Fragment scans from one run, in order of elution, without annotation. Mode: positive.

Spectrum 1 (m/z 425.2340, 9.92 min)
{"peaks": {"385.179": 999,"365.193": 544,"386.182": 248,"281.135": 115,"366.197": 111,"343.131": 92,"301.142": 84,"387.174": 73,"383.236": 64,"315.122": 41}}

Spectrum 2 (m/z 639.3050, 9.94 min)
{"peaks": {"552.273": 999,"553.277": 339,"607.257": 243,"579.259": 123,"283.262": 106,"551.267": 85,"608.260": 80,"554.278": 66,"311.294": 63,"593.270": 60}}

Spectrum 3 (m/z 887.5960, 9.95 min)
{"peaks": {"609.271": 999,"575.265": 602,"610.273": 416,"591.261": 225,"869.554": 212,"576.267": 189,"608.263": 181,"870.563": 145,"592.264": 91,"611.276": 80}}

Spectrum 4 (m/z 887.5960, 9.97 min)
{"peaks": {"609.270": 999,"575.265": 535,"610.274": 412,"869.558": 255,"608.260": 225,"591.260": 200,"576.267": 192,"870.563": 146,"611.272": 90,"592.261": 90}}

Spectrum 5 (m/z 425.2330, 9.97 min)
{"peaks": {"385.178": 999,"365.195": 750,"386.182": 222,"366.195": 135,"281.135": 115,"343.131": 104,"383.235": 101,"315.119": 90,"387.178": 78,"301.143": 76}}

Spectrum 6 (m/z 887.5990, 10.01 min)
{"peaks": {"609.270": 999,"575.265": 631,"610.274": 403,"576.268": 243,"869.558": 233,"591.260": 218,"608.261": 214,"870.557": 155,"592.263": 94,"611.270": 88}}

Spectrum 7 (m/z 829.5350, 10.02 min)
{"peaks": {"703.412": 999,"702.432": 902,"743.438": 829,"811.494": 680,"783.465": 487,"812.500": 450,"744.439": 395,"742.461": 342,"704.407": 294,"784.469": 270}}

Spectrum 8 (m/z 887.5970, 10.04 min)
{"peaks": {"609.269": 999,"575.266": 637,"610.273": 395,"869.555": 249,"608.259": 234,"576.268": 229,"591.258": 206,"870.558": 153,"611.277": 93,"592.264": 84}}

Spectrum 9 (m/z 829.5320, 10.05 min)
{"peaks": {"703.404": 999,"743.438": 912,"783.464": 629,"811.496": 435,"742.458": 430,"744.438": 405,"704.408": 379,"784.470": 322,"702.428": 297,"812.498": 271}}

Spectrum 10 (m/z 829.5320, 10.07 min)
{"peaks": {"783.464": 999,"703.403": 480,"743.435": 478,"784.468": 475,"742.459": 426,"811.497": 400,"812.496": 251,"704.407": 217,"744.431": 164,"741.453": 161}}

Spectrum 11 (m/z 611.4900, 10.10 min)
{"peaks": {"335.258": 999,"593.457": 773,"259.205": 700,"333.243": 681,"539.242": 631,"594.457": 299,"519.418": 264,"336.261": 226,"261.221": 215,"241.196": 212}}

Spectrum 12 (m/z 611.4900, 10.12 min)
{"peaks": {"539.242": 999,"335.258": 799,"593.456": 669,"333.242": 654,"259.206": 470,"594.458": 284,"519.420": 222,"261.223": 207,"537.429": 190,"336.261": 187}}

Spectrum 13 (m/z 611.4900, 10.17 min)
{"peaks": {"335.259": 999,"593.461": 823,"259.207": 793,"333.241": 735,"531.390": 411,"594.459": 382,"519.418": 344,"161.133": 287,"147.117": 264,"336.264": 255}}

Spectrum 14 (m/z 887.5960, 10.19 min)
{"peaks": {"609.270": 999,"575.265": 720,"610.273": 395,"576.268": 286,"869.555": 274,"591.261": 241,"608.260": 239,"870.563": 176,"611.275": 96,"592.266": 86}}

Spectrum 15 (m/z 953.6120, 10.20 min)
{"peaks": {"953.580": 999,"953.676": 74,"952.570": 12,"953.483": 9}}

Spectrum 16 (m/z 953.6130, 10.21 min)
{"peaks": {"953.581": 999,"953.675": 62,"952.560": 12,"953.489": 10}}

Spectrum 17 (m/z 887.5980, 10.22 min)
{"peaks": {"609.270": 999,"575.266": 756,"610.273": 365,"576.269": 310,"869.554": 293,"608.260": 254,"591.259": 230,"870.561": 190,"592.263": 96,"853.476": 80}}

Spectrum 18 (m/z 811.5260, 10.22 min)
{"peaks": {"184.074": 999,"794.533": 135,"778.539": 133,"519.294": 109,"752.458": 94,"751.461": 81}}

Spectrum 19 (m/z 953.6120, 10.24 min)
{"peaks": {"953.579": 999,"953.674": 52,"953.486": 10,"952.564": 8}}

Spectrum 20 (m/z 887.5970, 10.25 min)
{"peaks": {"609.270": 999,"575.266": 743,"610.274": 397,"576.268": 314,"869.556": 269,"608.259": 245,"870.562": 195,"591.261": 190,"611.271": 77,"592.270": 66}}

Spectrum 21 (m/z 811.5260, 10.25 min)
{"peaks": {"184.074": 999,"519.292": 161,"535.273": 102}}

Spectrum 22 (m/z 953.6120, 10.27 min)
{"peaks": {"953.580": 999,"953.674": 52,"952.565": 12,"953.486": 11}}

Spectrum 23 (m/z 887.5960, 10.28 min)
{"peaks": {"609.269": 999,"575.264": 810,"610.273": 389,"576.269": 325,"869.557": 286,"608.261": 225,"591.259": 208,"870.557": 182,"611.274": 97,"592.260": 88}}

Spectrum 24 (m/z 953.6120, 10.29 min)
{"peaks": {"953.580": 999,"953.674": 57,"952.565": 18,"953.490": 10}}

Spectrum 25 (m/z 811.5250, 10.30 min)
{"peaks": {"184.074": 999,"752.457": 115,"751.449": 115,"794.534": 102,"535.270": 87,"533.271": 86,"778.531": 80,"519.290": 72}}

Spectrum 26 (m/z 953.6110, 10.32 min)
{"peaks": {"953.580": 999,"953.674": 62,"952.565": 27,"953.494": 9}}

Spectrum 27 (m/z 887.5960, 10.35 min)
{"peaks": {"609.269": 999,"575.265": 903,"610.274": 432,"576.268": 384,"869.555": 354,"591.258": 260,"608.262": 250,"870.557": 195,"592.263": 104,"611.276": 86}}

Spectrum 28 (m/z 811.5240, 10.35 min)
{"peaks": {"184.075": 999,"751.452": 121,"752.454": 103,"535.276": 101,"794.527": 93,"185.080": 88,"778.529": 83,"355.071": 73,"795.530": 70,"727.470": 53}}

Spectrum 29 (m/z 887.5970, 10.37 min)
{"peaks": {"609.271": 999,"575.265": 843,"610.271": 387,"869.555": 334,"576.269": 312,"608.261": 257,"591.260": 215,"870.560": 190,"607.255": 100,"611.277": 98}}

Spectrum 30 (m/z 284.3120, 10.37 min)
{"peaks": {"240.233": 999}}

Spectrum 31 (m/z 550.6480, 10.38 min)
{"peaks": {"385.182": 999,"313.180": 981,"133.087": 655,"89.061": 522,"371.166": 494,"495.272": 395,"343.132": 374,"510.352": 361}}

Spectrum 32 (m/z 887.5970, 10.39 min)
{"peaks": {"609.269": 999,"575.264": 976,"610.273": 400,"576.267": 350,"869.554": 329,"608.259": 250,"591.261": 218,"870.560": 197,"607.254": 107,"592.260": 102}}

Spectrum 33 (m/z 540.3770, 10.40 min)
{"peaks": {"371.163": 999}}

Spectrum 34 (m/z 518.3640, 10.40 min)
{"peaks": {"518.342": 999,"518.844": 564,"518.409": 26,"517.370": 25,"518.451": 13,"517.464": 10,"517.433": 7,"517.414": 5}}

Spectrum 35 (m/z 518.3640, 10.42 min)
{"peaks": {"518.344": 999,"518.845": 564,"518.410": 31,"517.369": 18,"517.445": 12,"517.393": 7}}

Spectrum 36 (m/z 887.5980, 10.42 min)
{"peaks": {"609.269": 999,"575.266": 814,"610.272": 331,"869.558": 318,"576.268": 312,"608.258": 286,"870.559": 228,"591.261": 211,"611.273": 106,"607.254": 96}}

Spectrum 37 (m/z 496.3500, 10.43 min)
{"peaks": {"371.162": 999}}

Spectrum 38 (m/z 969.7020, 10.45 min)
{"peaks": {"969.669": 999,"969.761": 26,"969.564": 14}}

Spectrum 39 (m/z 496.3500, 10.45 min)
{"peaks": {"371.163": 999}}

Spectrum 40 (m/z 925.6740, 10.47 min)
{"peaks": {"925.643": 999,"925.735": 28,"925.545": 13}}

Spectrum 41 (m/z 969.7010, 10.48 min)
{"peaks": {"883.620": 999,"883.502": 677}}

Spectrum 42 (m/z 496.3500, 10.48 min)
{"peaks": {"371.163": 999,"455.315": 539,"372.170": 364,"457.225": 334,"455.272": 326,"457.322": 285}}

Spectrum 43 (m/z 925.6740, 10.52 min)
{"peaks": {"839.598": 999}}

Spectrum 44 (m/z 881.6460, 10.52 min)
{"peaks": {"607.258": 999}}

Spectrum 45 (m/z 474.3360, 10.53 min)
{"peaks": {"363.171": 999,"419.236": 284,"307.108": 170,"364.176": 166,"420.242": 50,"433.375": 46,"251.042": 35,"439.335": 34,"89.061": 34,"362.183": 30}}

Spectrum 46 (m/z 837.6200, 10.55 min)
{"peaks": {"837.591": 999,"837.678": 27,"837.502": 11}}

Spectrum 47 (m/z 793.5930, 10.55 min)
{"peaks": {"778.538": 999,"184.074": 855,"779.541": 346}}

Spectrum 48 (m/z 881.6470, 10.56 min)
{"peaks": {"607.255": 999,"795.569": 321}}

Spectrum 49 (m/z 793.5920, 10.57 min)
{"peaks": {"778.535": 999,"184.074": 858,"779.539": 293}}

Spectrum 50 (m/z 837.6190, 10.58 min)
{"peaks": {"837.590": 999,"837.676": 21,"837.481": 8,"837.193": 7}}

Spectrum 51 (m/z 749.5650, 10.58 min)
{"peaks": {"749.538": 999,"749.620": 30,"749.458": 11}}

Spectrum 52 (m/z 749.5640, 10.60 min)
{"peaks": {"749.539": 999,"749.619": 30,"749.459": 11}}

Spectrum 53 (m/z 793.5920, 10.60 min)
{"peaks": {"778.538": 999,"184.074": 841,"779.540": 287}}

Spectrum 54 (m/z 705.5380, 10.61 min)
{"peaks": {"663.455": 999}}

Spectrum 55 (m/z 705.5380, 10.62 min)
{"peaks": {"663.454": 999}}

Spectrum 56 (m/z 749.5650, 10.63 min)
{"peaks": {"669.460": 999}}

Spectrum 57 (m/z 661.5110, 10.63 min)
{"peaks": {"607.391": 999,"551.328": 719,"608.394": 411,"552.331": 216,"495.265": 175}}

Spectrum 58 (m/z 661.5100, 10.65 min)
{"peaks": {"607.390": 999,"551.329": 621,"608.392": 407,"552.333": 188,"495.267": 183}}

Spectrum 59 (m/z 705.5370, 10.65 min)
{"peaks": {"663.453": 999,"607.390": 794,"664.457": 690,"608.394": 428,"551.328": 355}}

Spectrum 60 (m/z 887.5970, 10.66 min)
{"peaks": {"575.265": 999,"609.269": 941,"869.557": 407,"576.267": 382,"608.260": 344,"610.273": 321,"870.559": 262,"591.261": 228,"607.254": 137,"592.261": 93}}

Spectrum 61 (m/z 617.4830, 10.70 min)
{"peaks": {"617.460": 999,"617.537": 31,"617.571": 9,"616.555": 8,"616.445": 7,"617.332": 6,"617.362": 5}}

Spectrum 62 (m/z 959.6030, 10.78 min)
{"peaks": {"681.346": 999}}

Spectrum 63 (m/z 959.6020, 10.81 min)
{"peaks": {"959.569": 999,"959.665": 29,"959.477": 8,"959.739": 5}}

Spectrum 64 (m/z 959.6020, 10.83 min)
{"peaks": {"681.346": 999}}

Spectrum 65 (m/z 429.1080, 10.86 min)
{"peaks": {"341.019": 999,"311.294": 572,"243.073": 195,"387.186": 167,"342.018": 166,"165.093": 147,"147.068": 142,"343.020": 124,"312.294": 112,"149.022": 93}}

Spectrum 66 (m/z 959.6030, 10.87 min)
{"peaks": {"681.346": 999}}

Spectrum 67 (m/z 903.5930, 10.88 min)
{"peaks": {"625.265": 999,"885.552": 701,"886.556": 476,"626.268": 408,"887.558": 200,"593.243": 121,"624.253": 102,"627.269": 96,"606.246": 95,"607.253": 93}}

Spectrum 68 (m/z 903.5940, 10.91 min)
{"peaks": {"625.264": 999,"885.551": 800,"886.553": 507,"626.267": 369,"887.556": 181,"607.252": 152,"624.256": 131,"606.245": 105,"593.239": 99,"627.274": 96}}

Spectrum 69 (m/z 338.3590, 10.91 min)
{"peaks": {"256.264": 999,"257.268": 184,"298.310": 25}}

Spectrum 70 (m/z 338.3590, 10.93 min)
{"peaks": {"256.264": 999,"257.268": 192}}

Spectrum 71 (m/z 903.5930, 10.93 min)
{"peaks": {"625.265": 999,"885.550": 753,"886.556": 485,"626.268": 381,"887.557": 199,"624.253": 156,"606.247": 134,"607.252": 118,"593.240": 92,"627.269": 88}}

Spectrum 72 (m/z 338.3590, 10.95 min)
{"peaks": {"256.264": 999,"257.267": 167,"298.311": 35,"321.316": 25,"281.050": 24,"303.307": 22}}

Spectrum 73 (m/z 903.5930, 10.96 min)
{"peaks": {"625.266": 999,"885.550": 845,"886.554": 507,"626.268": 387,"887.558": 212,"624.255": 145,"606.243": 138,"607.251": 129,"593.240": 97,"627.272": 93}}

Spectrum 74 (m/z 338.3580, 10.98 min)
{"peaks": {"256.264": 999,"257.267": 204,"321.316": 120,"303.304": 76,"281.051": 70,"97.102": 56,"83.086": 53,"298.310": 51,"149.132": 45,"111.118": 44}}

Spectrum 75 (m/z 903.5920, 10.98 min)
{"peaks": {"625.264": 999,"885.552": 760,"886.556": 514,"626.271": 411,"887.561": 188,"606.247": 146,"624.257": 142,"607.250": 136,"627.269": 104,"593.240": 103}}

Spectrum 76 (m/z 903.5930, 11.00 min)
{"peaks": {"625.264": 999,"885.551": 748,"886.556": 478,"626.269": 368,"887.561": 151,"624.255": 131,"606.245": 125,"593.240": 107,"607.251": 105,"627.272": 101}}

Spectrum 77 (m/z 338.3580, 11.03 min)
{"peaks": {"256.263": 999,"321.315": 347,"303.303": 288,"97.102": 224,"257.267": 216,"83.085": 165,"95.086": 146,"111.117": 127,"114.091": 127,"135.118": 126}}

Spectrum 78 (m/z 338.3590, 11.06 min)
{"peaks": {"256.263": 999,"321.315": 752,"303.304": 627,"97.102": 388,"83.086": 291,"135.117": 252,"111.117": 222,"95.086": 214,"109.102": 182,"128.108": 182}}

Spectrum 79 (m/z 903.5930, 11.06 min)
{"peaks": {"625.263": 999,"885.549": 735,"886.553": 495,"626.268": 360,"606.243": 174,"887.555": 162,"607.250": 140,"624.258": 136,"627.266": 106,"593.239": 92}}

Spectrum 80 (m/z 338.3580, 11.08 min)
{"peaks": {"321.316": 999,"303.304": 910,"256.263": 709,"83.086": 508,"97.102": 482,"135.117": 364,"111.117": 345,"95.086": 292,"149.133": 290,"114.092": 272}}

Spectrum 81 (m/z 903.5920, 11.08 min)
{"peaks": {"625.265": 999,"885.550": 748,"886.552": 541,"626.268": 403,"606.242": 169,"887.559": 167,"607.252": 160,"624.253": 150,"593.242": 112,"627.266": 81}}

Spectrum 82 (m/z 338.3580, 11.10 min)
{"peaks": {"321.315": 999,"303.304": 802,"97.102": 466,"83.086": 397,"111.117": 342,"135.117": 301,"256.263": 292,"149.133": 286,"322.318": 264,"95.086": 264}}

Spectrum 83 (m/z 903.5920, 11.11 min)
{"peaks": {"625.266": 999,"885.551": 742,"886.554": 474,"626.268": 360,"887.559": 172,"606.243": 162,"624.253": 159,"607.249": 156,"593.239": 115,"627.270": 103}}

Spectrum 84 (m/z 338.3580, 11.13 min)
{"peaks": {"321.316": 999,"303.305": 776,"97.102": 488,"83.086": 382,"111.117": 328,"135.117": 308,"149.133": 267,"95.086": 255,"109.102": 248,"322.319": 247}}

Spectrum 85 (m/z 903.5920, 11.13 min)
{"peaks": {"625.264": 999,"885.549": 724,"886.551": 512,"626.266": 410,"606.245": 191,"624.256": 177,"607.248": 146,"887.557": 146,"593.240": 101,"627.269": 89}}

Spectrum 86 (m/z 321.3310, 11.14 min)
{"peaks": {"281.051": 999,"303.305": 470,"284.296": 470,"97.102": 250,"282.050": 240,"83.086": 229,"95.086": 210,"135.118": 179,"283.047": 179,"81.070": 168}}

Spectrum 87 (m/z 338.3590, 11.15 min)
{"peaks": {"321.315": 999,"303.305": 813,"97.102": 509,"83.086": 389,"135.117": 334,"111.117": 333,"149.133": 289,"95.086": 273,"322.319": 262,"109.102": 237}}

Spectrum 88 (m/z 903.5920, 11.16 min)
{"peaks": {"625.264": 999,"885.549": 618,"886.552": 430,"626.268": 358,"606.244": 165,"607.253": 154,"887.557": 147,"624.254": 127,"593.237": 101,"627.272": 90}}

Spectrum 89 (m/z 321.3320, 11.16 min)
{"peaks": {"281.051": 999,"284.294": 374,"282.052": 370,"303.305": 174,"283.050": 173,"83.085": 146,"97.101": 110,"95.086": 108,"111.117": 102,"81.071": 96}}

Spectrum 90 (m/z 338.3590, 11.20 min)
{"peaks": {"321.315": 999,"303.305": 762,"97.102": 490,"83.086": 393,"256.264": 361,"135.118": 343,"111.118": 315,"149.133": 307,"95.086": 302,"322.317": 279}}

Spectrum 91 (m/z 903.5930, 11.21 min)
{"peaks": {"625.265": 999,"885.550": 781,"886.554": 536,"626.268": 419,"606.246": 212,"887.554": 170,"624.255": 163,"607.251": 155,"593.238": 113,"627.269": 102}}

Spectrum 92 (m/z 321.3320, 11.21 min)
{"peaks": {"281.052": 999,"282.051": 289,"284.294": 262,"283.051": 161,"265.018": 69,"83.086": 32,"97.100": 32,"81.069": 29,"284.049": 29,"266.019": 26}}

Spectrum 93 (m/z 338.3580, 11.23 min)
{"peaks": {"321.315": 999,"303.304": 851,"97.102": 504,"256.263": 479,"83.086": 405,"111.117": 358,"135.117": 318,"114.091": 286,"149.133": 255,"95.086": 254}}

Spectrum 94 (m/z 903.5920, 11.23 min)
{"peaks": {"625.265": 999,"885.550": 706,"886.553": 440,"626.268": 403,"606.242": 191,"624.254": 168,"887.557": 160,"607.252": 125,"593.238": 117,"627.270": 95}}

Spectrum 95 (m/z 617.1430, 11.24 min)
{"peaks": {"133.089": 999,"615.552": 962,"577.513": 620,"579.454": 618,"579.570": 591,"615.449": 463}}

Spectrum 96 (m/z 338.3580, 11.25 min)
{"peaks": {"321.316": 999,"303.305": 849,"97.102": 473,"256.263": 446,"83.086": 428,"111.118": 320,"135.117": 293,"149.134": 271,"322.319": 244,"114.092": 242}}

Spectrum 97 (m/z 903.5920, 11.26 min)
{"peaks": {"625.264": 999,"885.551": 728,"886.554": 471,"626.269": 399,"606.244": 238,"607.253": 178,"624.256": 175,"887.557": 171,"593.238": 116,"627.270": 99}}

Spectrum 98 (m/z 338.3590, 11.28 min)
{"peaks": {"321.315": 999,"303.305": 820,"97.102": 398,"83.086": 367,"256.264": 359,"111.117": 311,"135.117": 310,"149.133": 274,"109.101": 247,"95.085": 229}}

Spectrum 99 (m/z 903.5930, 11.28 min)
{"peaks": {"625.264": 999,"885.550": 728,"886.554": 449,"626.268": 391,"606.243": 207,"624.251": 181,"887.557": 177,"607.249": 156,"605.238": 106,"593.238": 96}}

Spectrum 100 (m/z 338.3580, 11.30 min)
{"peaks": {"321.315": 999,"303.306": 768,"256.263": 744,"97.102": 443,"83.086": 426,"111.118": 335,"135.118": 318,"95.086": 294,"149.132": 251,"322.319": 234}}

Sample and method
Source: Camellia sinensis
Material: green tea
Study: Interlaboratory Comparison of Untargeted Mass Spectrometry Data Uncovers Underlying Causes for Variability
